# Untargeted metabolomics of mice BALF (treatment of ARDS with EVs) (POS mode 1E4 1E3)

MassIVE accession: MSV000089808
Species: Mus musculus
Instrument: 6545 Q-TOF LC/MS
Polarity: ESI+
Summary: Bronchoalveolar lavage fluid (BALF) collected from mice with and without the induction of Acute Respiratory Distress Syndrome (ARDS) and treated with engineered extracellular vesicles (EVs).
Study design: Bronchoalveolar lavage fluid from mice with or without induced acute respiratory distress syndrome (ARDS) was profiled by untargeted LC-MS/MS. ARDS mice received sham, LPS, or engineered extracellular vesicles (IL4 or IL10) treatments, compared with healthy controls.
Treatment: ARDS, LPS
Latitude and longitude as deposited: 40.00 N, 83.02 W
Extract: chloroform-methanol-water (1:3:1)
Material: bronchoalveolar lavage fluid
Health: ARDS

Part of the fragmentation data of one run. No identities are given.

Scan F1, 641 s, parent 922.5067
```
682.590|1
797.586|1
832.818|2
833.135|5
848.395|1
869.991|5
870.097|1
870.141|1
909.727|5
910.435|5
910.548|1
916.710|6
918.051|5
918.271|1
918.915|2
920.266|5
920.413|12
920.569|3
920.601|1
920.770|8
920.940|5
922.502|100
```

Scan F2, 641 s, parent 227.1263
```
71.048|30
83.083|43
84.959|100
93.067|51
109.062|88
110.063|18
114.093|46
123.063|29
134.973|52
139.152|20
150.950|46
163.836|6
166.969|6
167.047|49
182.951|58
194.935|56
195.087|67
198.144|11
206.889|64
207.838|7
209.046|78
209.075|61
211.064|49
```

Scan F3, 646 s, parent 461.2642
```
67.015|23
73.065|6
87.044|3
89.059|100
90.063|6
117.093|3
133.085|55
144.075|15
166.091|12
177.111|18
221.138|5
254.134|2
265.165|4
331.175|3
391.192|2
```

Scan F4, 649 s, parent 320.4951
```
89.059|70
89.108|4
96.089|50
100.991|39
161.062|45
189.091|46
190.848|30
196.082|23
218.093|47
227.100|65
233.068|44
238.959|9
240.111|55
242.286|7
244.916|28
247.775|27
258.904|25
258.923|13
262.118|34
277.095|100
303.184|41
307.150|41
```

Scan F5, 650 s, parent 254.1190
```
84.959|21
84.985|2
215.940|42
254.117|100
```

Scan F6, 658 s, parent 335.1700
```
90.063|9
123.052|17
133.088|22
143.052|21
145.015|23
155.109|17
196.086|38
201.078|13
210.141|6
214.047|24
218.094|21
219.121|16
233.073|32
240.111|47
262.123|26
263.103|9
266.915|14
275.125|20
277.095|30
284.137|38
289.136|25
304.112|13
316.841|16
317.171|9
321.123|16
326.146|19
335.171|100
```

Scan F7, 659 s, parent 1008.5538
```
161.096|2
761.091|1
763.380|1
809.429|5
906.840|4
933.733|5
937.830|1
947.514|1
978.306|1
994.489|1
996.113|6
1002.039|4
1002.841|1
1003.833|1
1004.001|2
1004.602|6
1005.249|6
1005.543|5
1005.780|5
1006.359|1
1006.409|6
1006.522|4
1008.553|100
```

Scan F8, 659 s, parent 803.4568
```
71.049|5
79.054|11
81.033|13
83.049|13
91.055|4
93.070|4
95.048|5
95.084|3
97.062|3
99.043|5
105.068|5
107.049|3
107.085|4
123.078|4
125.057|3
127.075|6
131.083|5
133.100|5
150.095|3
169.101|4
175.113|6
195.100|4
207.135|3
209.137|4
235.140|4
308.188|4
377.223|4
413.251|4
426.451|4
511.927|3
622.326|3
623.360|4
675.412|4
678.906|3
714.412|4
803.457|100
```

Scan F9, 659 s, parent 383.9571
```
352.017|1
357.710|2
366.889|1
377.948|1
378.289|1
383.958|100
```

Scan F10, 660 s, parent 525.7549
```
409.275|1
491.291|3
502.250|52
502.349|1
502.549|1
502.755|15
503.252|4
516.734|2
521.184|4
521.909|4
525.755|100
```

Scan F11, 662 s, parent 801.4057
```
688.109|4
696.221|4
737.071|4
748.934|4
764.144|4
764.321|4
771.410|4
785.665|4
785.711|6
786.914|4
790.277|5
794.797|5
795.458|4
797.298|4
797.587|4
797.638|6
797.995|4
798.060|6
798.607|8
798.914|4
799.081|5
799.317|5
799.475|9
799.592|5
799.730|10
799.797|6
799.864|6
801.405|100
```

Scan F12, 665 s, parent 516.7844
```
516.227|1
516.283|100
516.391|3
516.581|1
516.784|53
516.887|2
517.284|19
```

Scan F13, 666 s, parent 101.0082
```
57.019|4
68.982|100
72.938|34
86.992|4
```

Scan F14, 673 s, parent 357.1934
```
131.058|3
177.116|1
239.116|2
240.119|3
248.798|3
325.109|1
351.869|6
357.194|100
```

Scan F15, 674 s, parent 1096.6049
```
617.161|1
854.877|6
856.893|2
1025.622|6
1037.326|6
1082.229|6
1082.381|1
1083.371|6
1086.711|2
1090.152|6
1090.571|5
1091.111|6
1091.225|1
1091.790|6
1092.217|8
1092.316|1
1094.151|3
1094.604|1
1096.606|100
```

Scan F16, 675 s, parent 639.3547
```
79.054|6
81.034|17
83.050|15
91.054|3
95.083|5
97.065|5
105.069|7
109.061|2
121.098|4
123.081|5
131.082|3
133.065|4
133.102|3
135.079|3
143.069|3
157.101|3
163.112|3
167.105|5
176.108|3
193.119|3
209.132|3
215.110|2
219.138|3
235.141|4
258.150|3
279.157|3
299.170|3
299.198|3
315.189|4
319.948|4
342.701|4
353.167|3
475.796|3
524.777|3
587.959|4
639.353|100
```

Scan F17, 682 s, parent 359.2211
```
80.055|1
89.056|2
117.052|1
133.084|3
175.098|1
177.110|5
190.121|3
199.123|6
219.122|2
220.803|1
221.137|10
222.139|1
243.153|10
265.159|1
294.845|3
295.324|1
306.273|1
309.189|1
359.221|100
```

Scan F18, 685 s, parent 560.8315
```
89.060|83
133.087|100
177.111|41
199.127|35
221.138|45
243.148|31
265.163|40
```

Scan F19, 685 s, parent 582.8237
```
581.438|1
582.322|100
582.823|61
582.938|3
```

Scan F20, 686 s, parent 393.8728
```
67.014|5
73.064|1
89.059|7
133.085|5
144.079|1
177.110|3
178.113|1
188.100|1
189.039|1
196.079|1
219.083|2
233.070|1
259.076|1
263.125|2
277.097|4
284.137|4
321.116|1
365.140|2
379.198|6
379.858|2
387.864|1
391.155|2
392.167|1
393.874|100
```

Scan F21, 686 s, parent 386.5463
```
64.007|10
86.021|6
89.060|100
91.060|4
102.041|6
102.068|9
124.077|9
130.047|6
131.060|48
133.083|20
134.088|3
144.058|7
145.098|4
146.070|11
152.058|14
166.085|4
174.072|17
188.094|5
196.086|10
218.095|5
233.068|3
240.112|7
248.105|4
249.116|3
262.120|16
306.158|3
328.161|4
358.166|6
380.679|5
```

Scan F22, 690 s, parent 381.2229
```
124.079|1
132.056|2
133.083|4
156.098|1
177.113|1
188.101|3
205.105|3
228.794|2
243.813|1
254.137|2
265.164|1
287.163|1
298.673|1
331.187|3
338.405|1
345.418|1
345.868|1
351.866|2
352.202|3
381.223|100
```

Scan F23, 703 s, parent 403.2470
```
80.056|3
89.060|3
102.068|2
133.088|8
177.111|1
199.124|7
221.139|11
239.147|1
243.150|7
265.039|1
265.164|4
265.192|2
294.856|3
295.090|1
353.203|1
379.096|3
397.449|2
403.248|100
```

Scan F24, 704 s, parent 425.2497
```
58.041|1
73.064|1
89.061|1
102.066|1
124.079|1
133.087|1
134.087|1
168.102|1
177.111|1
199.123|1
232.123|1
287.164|2
302.173|1
302.837|1
425.249|100
```

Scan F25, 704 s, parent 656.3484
```
547.286|2
626.377|8
626.883|5
627.386|2
634.338|1
647.835|1
652.339|2
653.136|2
653.428|2
654.509|2
656.348|100
```

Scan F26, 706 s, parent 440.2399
```
143.059|2
353.217|1
417.282|2
435.209|1
440.240|100
```

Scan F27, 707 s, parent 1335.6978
```
189.037|2
438.270|1
692.840|2
692.865|1
793.078|2
885.275|1
1004.874|4
1041.720|1
1149.356|3
1177.000|3
1203.099|6
1203.218|1
1261.241|1
1289.686|4
1307.041|1
1315.410|1
1332.549|4
1333.341|6
1333.517|1
1333.813|6
1333.947|6
1334.149|1
1335.697|100
```

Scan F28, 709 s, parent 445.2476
```
64.007|9
67.015|8
73.064|6
89.059|100
108.029|5
130.043|11
131.031|7
131.060|55
133.085|27
134.088|4
152.059|11
174.071|10
175.081|12
177.113|9
188.102|5
196.085|24
205.089|5
218.096|7
284.135|10
329.163|6
336.666|4
365.148|4
373.186|4
416.708|6
```

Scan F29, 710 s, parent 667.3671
```
177.115|1
298.159|1
441.440|2
637.354|1
657.354|1
659.380|1
664.837|3
664.930|1
667.367|100
```

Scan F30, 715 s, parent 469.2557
```
89.059|35
90.060|2
111.042|24
131.029|3
132.058|4
133.056|7
133.084|11
144.077|3
155.067|3
155.083|6
175.054|14
176.061|5
177.082|2
177.112|5
178.083|3
188.098|3
190.087|5
195.058|12
199.093|12
213.104|5
219.076|4
221.107|5
223.069|2
234.069|2
235.049|2
243.105|2
259.031|2
263.103|2
287.144|3
352.154|2
374.858|2
375.194|3
439.899|3
469.256|100
```

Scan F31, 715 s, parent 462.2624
```
67.015|18
72.048|5
73.026|5
73.065|7
74.032|4
80.054|8
89.060|100
90.061|5
111.044|15
131.070|5
133.086|42
134.091|8
144.076|25
146.087|6
166.088|8
175.053|9
177.084|6
177.112|31
188.099|13
198.082|6
206.772|6
210.111|8
219.083|6
232.121|6
254.135|8
340.171|5
375.189|4
384.696|5
428.717|6
```

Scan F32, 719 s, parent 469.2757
```
80.055|1
89.059|1
133.085|1
156.105|1
170.095|1
175.050|1
177.111|1
199.125|1
221.137|2
243.139|1
298.168|1
301.847|1
345.870|1
437.233|1
440.255|2
462.838|1
469.276|100
```

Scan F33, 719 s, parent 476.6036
```
210.118|35
265.152|29
287.168|10
298.163|24
353.195|29
457.863|26
461.928|11
469.939|28
470.261|100
470.937|30
472.089|8
```

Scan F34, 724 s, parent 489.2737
```
73.066|1
133.084|1
177.111|1
219.113|1
237.963|1
276.157|1
278.151|1
307.160|1
309.188|1
410.221|1
469.324|1
489.274|100
```

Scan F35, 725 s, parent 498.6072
```
89.056|1
111.037|1
133.084|1
166.084|1
177.111|2
198.093|1
213.771|1
232.124|2
261.128|1
265.127|1
426.446|1
465.245|1
484.243|1
491.936|2
492.276|3
498.606|100
```

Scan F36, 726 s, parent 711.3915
```
133.085|1
175.099|1
245.131|2
245.155|1
297.178|1
379.419|1
382.828|2
564.961|1
570.361|1
631.544|4
634.648|3
667.313|3
675.553|2
703.403|2
706.987|3
707.656|4
707.733|5
707.895|4
708.904|4
708.994|1
709.289|1
711.392|100
```

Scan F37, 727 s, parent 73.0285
```
58.969|18
73.028|100
```

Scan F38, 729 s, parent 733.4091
```
133.084|3
219.138|2
266.163|1
375.249|2
437.232|1
490.281|1
681.955|1
714.898|2
721.307|3
725.408|1
727.873|3
727.963|1
729.984|3
730.081|1
730.680|3
731.684|3
733.406|100
```

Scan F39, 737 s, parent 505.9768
```
80.054|1
89.060|1
133.084|2
168.107|1
175.099|1
177.112|2
199.126|2
221.140|4
243.151|2
265.164|4
287.177|1
309.694|1
331.202|1
353.213|1
353.718|1
397.242|1
441.267|1
485.288|1
505.975|100
```

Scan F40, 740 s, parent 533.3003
```
73.064|1
117.087|1
133.085|2
177.110|2
210.115|2
221.135|1
243.148|2
284.145|2
336.869|1
353.199|1
398.106|1
509.287|1
518.617|2
524.306|1
527.976|1
533.301|100
```
